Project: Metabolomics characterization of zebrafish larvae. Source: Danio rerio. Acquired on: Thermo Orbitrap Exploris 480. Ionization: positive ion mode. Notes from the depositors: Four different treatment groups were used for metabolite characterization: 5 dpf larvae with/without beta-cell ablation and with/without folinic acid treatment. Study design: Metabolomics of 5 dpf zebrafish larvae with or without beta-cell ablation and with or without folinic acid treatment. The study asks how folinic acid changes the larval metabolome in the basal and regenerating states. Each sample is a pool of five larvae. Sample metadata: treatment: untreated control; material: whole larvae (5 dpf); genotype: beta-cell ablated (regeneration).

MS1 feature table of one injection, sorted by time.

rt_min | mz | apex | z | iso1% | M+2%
9.01 | 196.878 | 1.3e5 | - | - | -
9.01 | 78.956 | 9.3e4 | - | - | -
9.01 | 202.969 | 8.9e4 | - | - | -
9.03 | 138.938 | 6.3e5 | - | - | -
9.03 | 160.901 | 5.3e5 | - | - | -
9.03 | 156.042 | 4.4e5 | - | - | -
9.03 | 162.900 | 8.0e4 | - | - | -
9.04 | 300.946 | 1.1e5 | - | - | -
9.05 | 114.066 | 5.3e5 | - | - | -
9.05 | 250.808 | 1.2e5 | - | - | -
9.05 | 454.832 | 8.3e4 | - | - | -
9.05 | 348.785 | 8.0e4 | - | - | -
9.06 | 174.896 | 7.1e5 | - | - | -
9.06 | 96.928 | 4.5e5 | - | - | -
9.06 | 194.033 | 1.5e5 | - | - | -
9.06 | 176.894 | 1.0e5 | - | - | -
9.06 | 138.920 | 8.6e4 | - | - | -
9.07 | 376.931 | 9.0e4 | - | - | -
9.07 | 532.825 | 8.7e4 | - | - | -
9.09 | 123.920 | 7.5e5 | - | - | -
9.09 | 121.923 | 3.7e5 | - | - | -
9.09 | 96.925 | 1.9e5 | - | - | -
9.09 | 516.811 | 8.4e4 | - | - | -
9.09 | 694.812 | 8.1e4 | - | - | -
9.11 | 112.896 | 1.1e5 | - | - | -
9.12 | 140.082 | 1.8e5 | - | - | -
9.12 | 99.055 | 1.8e5 | - | - | -
9.12 | 83.224 | 1.5e5 | - | - | -
9.12 | 667.763 | 1.3e5 | - | - | -
9.13 | 197.103 | 3.6e5 | - | - | -
9.13 | 179.093 | 3.0e5 | - | - | -
9.13 | 196.119 | 2.5e5 | - | - | -
9.13 | 111.915 | 1.4e5 | - | - | -
9.13 | 317.877 | 1.0e5 | - | - | -
9.14 | 140.936 | 4.0e5 | - | - | -
9.14 | 221.897 | 1.4e5 | - | - | -
9.14 | 670.759 | 1.4e5 | - | - | -
9.14 | 222.905 | 1.3e5 | - | - | -
9.14 | 280.941 | 1.0e5 | - | - | -
9.14 | 77.927 | 9.8e4 | - | - | -
9.14 | 696.285 | 8.7e4 | - | - | -
9.14 | 508.781 | 8.3e4 | - | - | -
9.14 | 80.534 | 8.2e4 | - | - | -
9.14 | 669.762 | 7.8e4 | - | - | -
9.14 | 376.826 | 7.8e4 | - | - | -
9.14 | 308.859 | 7.7e4 | - | - | -
9.15 | 99.075 | 1.6e5 | - | - | -
9.15 | 125.090 | 1.5e5 | - | - | -
9.15 | 72.068 | 1.2e5 | - | - | -
9.15 | 100.039 | 8.2e4 | - | - | -
9.16 | 79.990 | 3.4e5 | - | - | -
9.16 | 402.879 | 1.1e5 | - | - | -
9.16 | 844.740 | 1.1e5 | - | - | -
9.16 | 413.856 | 8.8e4 | - | - | -
9.17 | 100.063 | 3.4e5 | - | - | -
9.17 | 708.829 | 3.1e5 | 1 | 21 | 57
9.17 | 750.722 | 2.8e5 | 1 | 25 | 62
9.17 | 432.853 | 2.3e5 | - | - | -
9.17 | 892.724 | 2.0e5 | 1 | 36 | 72
9.17 | 688.775 | 2.0e5 | - | - | -
9.17 | 743.786 | 1.7e5 | - | - | -
9.17 | 745.769 | 1.6e5 | - | - | -
9.17 | 506.783 | 1.6e5 | - | - | -
9.17 | 707.788 | 1.6e5 | - | - | -
9.17 | 511.833 | 1.5e5 | - | - | -
9.17 | 787.750 | 1.4e5 | 1 | 80 | -
9.17 | 80.534 | 1.4e5 | - | - | -
9.17 | 737.763 | 1.3e5 | - | - | -
9.17 | 792.780 | 1.3e5 | - | - | -
9.17 | 857.252 | 1.3e5 | - | - | -
9.17 | 604.760 | 1.3e5 | - | - | -
9.17 | 682.761 | 1.3e5 | 1 | 58 | -
9.17 | 835.746 | 1.2e5 | - | - | -
9.17 | 693.799 | 1.2e5 | - | - | -
9.17 | 807.763 | 1.2e5 | 2 | 58 | -
9.17 | 446.762 | 1.2e5 | - | - | -
9.17 | 841.762 | 1.2e5 | - | - | -
9.17 | 744.772 | 1.2e5 | - | - | -
9.17 | 834.755 | 1.2e5 | - | - | -
9.17 | 694.797 | 1.1e5 | - | - | -
9.17 | 878.713 | 1.1e5 | - | - | -
9.17 | 584.779 | 1.0e5 | - | - | -
9.17 | 686.789 | 1.0e5 | - | - | -
9.17 | 681.765 | 1.0e5 | - | - | -
9.17 | 860.738 | 9.9e4 | - | - | -
9.17 | 606.760 | 9.5e4 | - | - | -
9.17 | 486.802 | 9.1e4 | - | - | -
9.17 | 837.738 | 9.0e4 | - | - | -
9.17 | 458.789 | 9.0e4 | - | - | -
9.17 | 751.765 | 8.6e4 | - | - | -
9.17 | 754.719 | 8.1e4 | - | - | -
9.17 | 689.276 | 8.1e4 | - | - | -
9.17 | 736.708 | 7.9e4 | - | - | -
9.17 | 703.776 | 7.8e4 | - | - | -
9.17 | 866.711 | 7.8e4 | - | - | -
9.19 | 610.852 | 7.8e5 | 1 | 11 | 30
9.19 | 470.807 | 7.5e5 | - | - | -
9.19 | 764.737 | 7.3e5 | 1 | 19 | 55
9.19 | 402.840 | 7.0e5 | - | - | -
9.19 | 306.861 | 6.6e5 | - | - | -
9.19 | 322.874 | 6.5e5 | - | - | -
9.19 | 696.774 | 6.3e5 | 1 | 42 | 47
9.19 | 616.809 | 6.2e5 | 1 | 12 | 15
9.19 | 826.778 | 5.2e5 | 1 | 18 | 23
9.19 | 486.838 | 5.1e5 | - | - | -
9.19 | 206.886 | 4.8e5 | - | - | -
9.19 | 315.879 | 4.7e5 | - | - | -
9.19 | 668.761 | 4.7e5 | - | - | -
9.19 | 568.783 | 4.6e5 | - | - | -
9.19 | 81.045 | 4.4e5 | - | - | -
9.19 | 518.830 | 4.4e5 | - | - | -
9.19 | 472.804 | 4.2e5 | - | - | -
9.19 | 794.749 | 4.0e5 | 1 | 42 | 71
9.19 | 652.745 | 3.9e5 | - | - | -
9.19 | 334.873 | 3.8e5 | - | - | -
9.19 | 714.784 | 3.7e5 | 1 | 18 | -
9.19 | 862.716 | 3.7e5 | 1 | 27 | 73
9.19 | 400.882 | 3.7e5 | - | - | -
9.19 | 420.852 | 3.6e5 | - | - | -
9.19 | 609.810 | 3.2e5 | - | - | -
9.19 | 408.806 | 3.2e5 | - | - | -
9.19 | 231.988 | 3.2e5 | - | - | -
9.19 | 376.919 | 3.2e5 | - | - | -
9.19 | 498.859 | 2.9e5 | - | - | -
9.19 | 689.772 | 2.9e5 | 1 | 64 | -
9.19 | 812.761 | 2.8e5 | - | - | -
9.19 | 584.815 | 2.7e5 | - | - | -
9.19 | 596.836 | 2.6e5 | - | - | -
9.19 | 224.898 | 2.5e5 | - | - | -
9.19 | 83.224 | 2.3e5 | - | - | -
9.19 | 404.838 | 2.3e5 | - | - | -
9.19 | 806.807 | 2.2e5 | - | - | -
9.19 | 570.780 | 2.1e5 | - | - | -
9.19 | 488.836 | 2.0e5 | - | - | -
9.19 | 305.870 | 2.0e5 | - | - | -
9.19 | 611.808 | 2.0e5 | - | - | -
9.19 | 654.744 | 2.0e5 | - | - | -
9.19 | 695.781 | 1.9e5 | - | - | -
9.19 | 334.919 | 1.8e5 | - | - | -
9.19 | 278.866 | 1.8e5 | - | - | -
9.19 | 236.931 | 1.7e5 | - | - | -
9.19 | 388.861 | 1.6e5 | - | - | -
9.19 | 709.786 | 1.5e5 | - | - | -
9.19 | 736.778 | 1.5e5 | - | - | -
9.19 | 697.283 | 1.5e5 | - | - | -
9.19 | 474.898 | 1.4e5 | - | - | -
9.19 | 177.879 | 1.4e5 | - | - | -
9.19 | 670.853 | 1.4e5 | - | - | -
9.19 | 334.866 | 1.4e5 | - | - | -
9.19 | 738.761 | 1.4e5 | 1 | 56 | -
9.19 | 850.697 | 1.4e5 | - | - | -
9.19 | 602.792 | 1.3e5 | - | - | -
9.19 | 805.765 | 1.3e5 | - | - | -
9.19 | 785.766 | 1.3e5 | - | - | -
9.19 | 746.768 | 1.3e5 | - | - | -
9.19 | 360.812 | 1.2e5 | - | - | -
9.19 | 843.746 | 1.2e5 | - | - | -
9.19 | 586.813 | 1.2e5 | - | - | -
9.19 | 572.875 | 1.2e5 | - | - | -
9.19 | 472.823 | 1.2e5 | - | - | -
9.19 | 662.793 | 1.1e5 | - | - | -
9.19 | 759.776 | 1.1e5 | 1 | 69 | -
9.19 | 752.764 | 1.1e5 | - | - | -
9.19 | 784.766 | 1.1e5 | - | - | -
9.19 | 554.768 | 1.1e5 | - | - | -
9.19 | 173.057 | 1.1e5 | - | - | -
9.19 | 742.786 | 1.0e5 | - | - | -
9.19 | 735.778 | 1.0e5 | - | - | -
9.19 | 833.755 | 9.8e4 | - | - | -
9.19 | 410.804 | 9.7e4 | - | - | -
9.19 | 768.734 | 9.7e4 | - | - | -
9.19 | 687.788 | 9.5e4 | - | - | -
9.19 | 782.729 | 9.4e4 | - | - | -
9.19 | 178.879 | 9.3e4 | - | - | -
9.19 | 864.761 | 9.2e4 | - | - | -
9.19 | 418.836 | 9.0e4 | - | - | -
9.19 | 851.244 | 8.4e4 | - | - | -
9.19 | 504.813 | 8.3e4 | - | - | -
9.19 | 730.800 | 8.2e4 | - | - | -
9.19 | 780.737 | 8.1e4 | - | - | -
9.19 | 556.766 | 8.0e4 | - | - | -
9.19 | 778.761 | 7.6e4 | - | - | -
9.19 | 83.724 | 7.6e4 | - | - | -
9.20 | 308.850 | 8.8e4 | - | - | -
9.21 | 152.082 | 8.4e4 | - | - | -
9.22 | 85.076 | 5.4e5 | - | - | -
9.22 | 197.103 | 4.2e5 | - | - | -
9.22 | 179.093 | 3.6e5 | - | - | -
9.22 | 74.060 | 2.6e5 | - | - | -
9.22 | 196.119 | 2.1e5 | - | - | -
9.22 | 202.108 | 9.8e4 | - | - | -
9.22 | 163.098 | 8.1e4 | - | - | -
9.24 | 208.884 | 1.3e5 | - | - | -
9.25 | 174.896 | 7.4e5 | - | - | -
9.25 | 374.827 | 6.4e5 | - | - | -
9.25 | 334.875 | 5.3e5 | - | - | -
9.25 | 276.868 | 4.8e5 | - | - | -
9.25 | 278.943 | 4.3e5 | - | - | -
9.25 | 358.814 | 3.7e5 | - | - | -
9.25 | 310.829 | 3.4e5 | - | - | -
9.25 | 192.906 | 3.0e5 | - | - | -
9.25 | 456.791 | 2.8e5 | - | - | -
9.25 | 214.850 | 2.8e5 | - | - | -
9.25 | 278.952 | 2.4e5 | 1 | 22 | 31
9.25 | 180.872 | 1.8e5 | - | - | -
9.25 | 848.700 | 1.8e5 | 1 | 48 | -
9.25 | 415.901 | 1.6e5 | - | - | -
9.25 | 392.907 | 1.5e5 | - | - | -
9.25 | 336.871 | 1.5e5 | - | - | -
9.25 | 330.819 | 1.5e5 | - | - | -
9.25 | 182.964 | 1.4e5 | - | - | -
9.25 | 282.980 | 1.4e5 | - | - | -
9.25 | 294.929 | 1.3e5 | - | - | -
9.25 | 236.900 | 1.2e5 | - | - | -
9.25 | 125.918 | 1.2e5 | - | - | -
9.25 | 702.736 | 1.1e5 | - | - | -
9.25 | 250.808 | 1.1e5 | - | - | -
9.25 | 329.966 | 1.0e5 | - | - | -
9.25 | 274.853 | 9.5e4 | - | - | -
9.25 | 638.730 | 9.4e4 | - | - | -
9.25 | 312.827 | 9.3e4 | - | - | -
9.25 | 77.927 | 9.2e4 | - | - | -
9.25 | 708.741 | 9.1e4 | - | - | -
9.25 | 434.849 | 8.8e4 | - | - | -
9.25 | 758.727 | 8.6e4 | - | - | -
9.25 | 80.037 | 8.5e4 | - | - | -
9.25 | 282.121 | 8.2e4 | - | - | -
9.25 | 362.904 | 8.0e4 | - | - | -
9.25 | 731.757 | 8.0e4 | - | - | -
9.25 | 508.781 | 7.9e4 | - | - | -
9.25 | 518.809 | 7.8e4 | - | - | -
9.25 | 748.766 | 7.6e4 | - | - | -
9.25 | 82.537 | 7.6e4 | - | - | -
9.34 | 309.974 | 8.0e4 | - | - | -
9.35 | 120.966 | 5.3e5 | - | - | -
9.35 | 250.153 | 4.6e5 | - | - | -
9.35 | 454.833 | 9.8e4 | - | - | -
9.37 | 156.042 | 4.7e5 | - | - | -
9.38 | 274.910 | 3.7e5 | - | - | -
9.38 | 356.855 | 2.0e5 | - | - | -
9.38 | 317.924 | 1.7e5 | - | - | -
9.38 | 288.889 | 1.0e5 | - | - | -
9.38 | 260.894 | 9.9e4 | - | - | -
9.38 | 276.908 | 8.3e4 | - | - | -
9.39 | 212.197 | 5.3e5 | - | - | -
9.39 | 215.079 | 3.6e5 | 1 | 9 | 8
9.39 | 196.878 | 2.6e5 | - | - | -
9.39 | 496.901 | 2.4e5 | 1 | 11 | 34
9.39 | 482.885 | 1.3e5 | - | - | -
9.39 | 438.859 | 1.0e5 | - | - | -
9.39 | 262.969 | 9.2e4 | - | - | -
9.40 | 398.923 | 7.8e5 | 1 | 10 | 21
9.40 | 204.928 | 6.7e5 | 1 | 3 | 17
9.40 | 384.908 | 2.8e5 | - | - | -
9.40 | 340.881 | 2.8e5 | - | - | -
9.40 | 422.885 | 1.5e5 | - | - | -
9.40 | 578.904 | 1.1e5 | - | - | -
9.40 | 211.194 | 1.0e5 | - | - | -
9.40 | 244.920 | 9.8e4 | - | - | -
9.40 | 298.871 | 9.1e4 | - | - | -
9.40 | 326.866 | 8.1e4 | - | - | -
9.41 | 324.908 | 5.2e5 | - | - | -
9.41 | 78.956 | 4.9e5 | - | - | -
9.41 | 258.936 | 4.5e5 | - | - | -
9.41 | 480.927 | 4.0e5 | 1 | 13 | 20
9.41 | 164.992 | 2.3e5 | - | - | -
9.41 | 158.922 | 2.1e5 | - | - | -
9.41 | 466.911 | 1.7e5 | - | - | -
9.41 | 272.915 | 1.4e5 | - | - | -
9.41 | 282.897 | 9.9e4 | - | - | -
9.41 | 216.015 | 8.6e4 | - | - | -
9.42 | 114.066 | 5.9e5 | 1 | 6 | -
9.42 | 368.934 | 5.0e5 | 1 | 8 | 16
9.42 | 450.937 | 3.7e5 | 1 | 11 | 18
9.42 | 255.098 | 3.4e5 | - | - | -
9.42 | 180.904 | 3.2e5 | - | - | -
9.42 | 532.940 | 2.6e5 | - | - | -
9.42 | 406.911 | 2.2e5 | - | - | -
9.42 | 562.930 | 2.0e5 | - | - | -
9.42 | 87.092 | 1.9e5 | - | - | -
9.42 | 106.951 | 1.9e5 | - | - | -
9.42 | 101.071 | 1.4e5 | - | - | -
9.42 | 103.951 | 1.3e5 | - | - | -
9.42 | 246.996 | 1.3e5 | - | - | -
9.42 | 548.914 | 1.3e5 | - | - | -
9.42 | 146.926 | 1.2e5 | - | - | -
9.42 | 644.933 | 1.2e5 | - | - | -
9.42 | 310.892 | 1.2e5 | - | - | -
9.42 | 234.179 | 1.0e5 | - | - | -
9.42 | 293.054 | 9.8e4 | - | - | -
9.42 | 586.891 | 9.7e4 | - | - | -
9.43 | 85.076 | 5.5e5 | - | - | -
9.43 | 546.956 | 5.2e5 | 1 | 14 | 16
9.43 | 178.059 | 1.9e5 | - | - | -
9.43 | 488.914 | 1.7e5 | - | - | -
9.43 | 262.907 | 1.3e5 | - | - | -
9.43 | 328.997 | 1.2e5 | - | - | -
9.43 | 652.920 | 9.4e4 | - | - | -
9.43 | 696.947 | 8.4e4 | - | - | -
9.45 | 434.963 | 7.8e5 | 1 | 10 | 9
9.45 | 100.063 | 2.8e5 | - | - | -
9.45 | 628.959 | 2.3e5 | 1 | 18 | 24
9.45 | 570.917 | 1.2e5 | - | - | -
9.45 | 710.962 | 1.2e5 | - | - | -
9.45 | 458.924 | 1.1e5 | - | - | -
9.45 | 622.929 | 7.9e4 | - | - | -
9.46 | 188.954 | 7.5e5 | - | - | -
9.46 | 516.966 | 6.1e5 | 1 | 13 | 12
9.46 | 256.941 | 3.1e5 | - | - | -
9.46 | 294.918 | 2.1e5 | - | - | -
9.46 | 228.946 | 1.8e5 | - | - | -
9.46 | 266.923 | 1.6e5 | - | - | -
9.46 | 614.943 | 1.5e5 | - | - | -
9.46 | 502.951 | 1.2e5 | - | - | -
9.46 | 338.944 | 1.1e5 | - | - | -
9.46 | 376.921 | 1.1e5 | - | - | -
9.46 | 251.983 | 8.2e4 | - | - | -
9.46 | 704.933 | 7.7e4 | - | - | -
9.47 | 164.930 | 5.3e5 | - | - | -
9.47 | 390.937 | 5.1e5 | 1 | 10 | 9
9.47 | 149.018 | 4.6e5 | - | - | -
9.47 | 472.940 | 2.9e5 | - | - | -
9.47 | 554.943 | 2.8e5 | 1 | 15 | -
9.47 | 313.025 | 2.5e5 | - | - | -
9.47 | 231.022 | 2.5e5 | - | - | -
9.47 | 360.947 | 2.1e5 | - | - | -
9.47 | 246.933 | 2.1e5 | - | - | -
9.47 | 442.950 | 1.7e5 | - | - | -
9.47 | 680.972 | 1.7e5 | - | - | -
9.47 | 247.004 | 1.4e5 | - | - | -
9.47 | 91.972 | 1.3e5 | - | - | -
9.47 | 328.936 | 1.0e5 | - | - | -
9.47 | 106.997 | 9.8e4 | - | - | -
9.47 | 348.926 | 9.0e4 | - | - | -
9.47 | 762.976 | 8.7e4 | - | - | -
9.47 | 734.925 | 8.0e4 | - | - | -
9.48 | 456.966 | 6.1e5 | 1 | 13 | -
9.48 | 679.014 | 5.8e5 | 1 | 16 | -
9.48 | 612.985 | 5.7e5 | 1 | 15 | 11
9.48 | 538.969 | 5.4e5 | 1 | 14 | 4
9.48 | 582.995 | 5.2e5 | 1 | 17 | -
9.48 | 664.999 | 3.4e5 | - | - | -
9.48 | 694.988 | 3.3e5 | 1 | 25 | -
9.48 | 598.969 | 3.2e5 | 1 | 16 | -
9.48 | 761.017 | 3.0e5 | 1 | 16 | -
9.48 | 620.972 | 2.9e5 | 1 | 13 | -
9.48 | 212.972 | 2.8e5 | - | - | -
9.48 | 524.953 | 2.2e5 | - | - | -
9.48 | 747.001 | 2.1e5 | - | - | -
9.48 | 702.975 | 1.9e5 | - | - | -
9.48 | 636.946 | 1.8e5 | - | - | -
9.48 | 404.974 | 1.8e5 | - | - | -
9.48 | 486.976 | 1.7e5 | - | - | -
9.48 | 200.041 | 1.6e5 | - | - | -
9.48 | 776.991 | 1.5e5 | - | - | -
9.48 | 718.949 | 1.4e5 | - | - | -
9.48 | 606.957 | 1.4e5 | - | - | -
9.48 | 843.020 | 1.4e5 | 1 | 31 | -
9.48 | 540.927 | 1.2e5 | - | - | -
9.48 | 568.979 | 1.1e5 | - | - | -
9.48 | 420.947 | 1.1e5 | - | - | -
9.48 | 858.994 | 1.0e5 | - | - | -
9.48 | 329.008 | 9.3e4 | - | - | -
9.48 | 526.988 | 9.0e4 | - | - | -
9.48 | 726.936 | 8.6e4 | - | - | -
9.48 | 414.955 | 7.9e4 | - | - | -
9.49 | 240.967 | 4.7e5 | - | - | -
9.49 | 322.970 | 1.3e5 | - | - | -
9.49 | 784.978 | 9.0e4 | - | - | -
9.49 | 516.987 | 8.9e4 | - | - | -
9.50 | 650.982 | 8.5e4 | - | - | -
9.50 | 111.079 | 8.0e4 | - | - | -
9.51 | 105.996 | 5.0e5 | - | - | -
9.51 | 87.977 | 2.5e5 | - | - | -
9.51 | 104.989 | 2.1e5 | - | - | -
9.51 | 104.988 | 1.7e5 | - | - | -
9.51 | 146.019 | 1.2e5 | - | - | -
9.51 | 829.004 | 1.1e5 | - | - | -
9.51 | 688.959 | 9.7e4 | - | - | -
9.53 | 278.944 | 2.7e5 | - | - | -
9.53 | 395.028 | 1.0e5 | - | - | -
9.53 | 477.031 | 8.3e4 | - | - | -
9.54 | 142.948 | 2.3e5 | - | - | -
9.54 | 104.997 | 1.7e5 | - | - | -
9.54 | 332.952 | 1.4e5 | - | - | -
9.54 | 344.984 | 8.5e4 | - | - | -
9.55 | 250.949 | 2.5e5 | - | - | -
9.55 | 262.981 | 1.1e5 | - | - | -
9.58 | 199.105 | 1.9e5 | - | - | -
9.59 | 215.079 | 3.8e5 | 1 | 9 | 8
9.63 | 78.956 | 2.5e5 | - | - | -
9.65 | 151.109 | 3.0e5 | - | - | -
9.65 | 150.112 | 8.7e4 | - | - | -
9.67 | 94.930 | 1.5e5 | - | - | -
9.69 | 196.878 | 7.9e4 | - | - | -
9.74 | 176.875 | 1.1e5 | - | - | -
9.80 | 111.055 | 9.7e4 | - | - | -
9.80 | 266.160 | 8.4e4 | 1 | 15 | -
9.97 | 118.086 | 3.9e5 | - | - | -
9.97 | 265.112 | 2.9e5 | 1 | 12 | 5
